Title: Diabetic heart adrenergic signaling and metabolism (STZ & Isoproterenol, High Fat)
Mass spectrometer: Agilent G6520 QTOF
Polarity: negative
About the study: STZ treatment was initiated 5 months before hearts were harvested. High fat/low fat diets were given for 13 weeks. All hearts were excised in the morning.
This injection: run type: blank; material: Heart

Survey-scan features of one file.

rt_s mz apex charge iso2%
177 929.529 1.4e3 1 -
178 281.235 4.8e3 1 -
178 1152.789 4.6e3 1 -
178 196.028 4.1e3 - -
178 957.561 3.1e3 1 -
178 959.579 2.0e3 1 -
178 483.291 1.6e3 - -
178 590.425 1.5e3 - -
178 284.253 1.5e3 - -
179 538.244 5.9e3 1 -
179 331.103 3.8e3 - -
179 1178.803 3.1e3 1 -
179 1126.774 1.7e3 1 -
180 510.217 4.3e3 1 32
180 1180.819 3.4e3 1 28
181 495.295 5.2e3 - -
181 450.252 4.3e3 - -
181 699.516 2.5e3 1 -
181 496.292 2.2e3 1 -
181 141.009 1.5e3 - -
182 239.056 4.8e3 1 -
182 640.446 4.7e3 1 -
182 268.971 4.6e3 - -
182 301.097 3.2e3 - -
182 431.094 3.1e3 - -
183 745.522 4.2e3 - -
183 290.047 2.6e3 - -
183 636.414 2.2e3 - -
184 438.274 3.9e3 - -
184 793.453 2.5e3 - -
184 305.201 2.1e3 - -
184 154.938 1.4e3 - -
185 435.233 1.9e3 - -
185 494.295 1.7e3 - -
185 507.310 1.7e3 - -
185 251.120 1.4e3 - -
186 771.537 3.7e3 1 21
186 180.051 1.9e3 - -
187 491.282 5.9e3 - -
187 164.054 3.0e3 - -
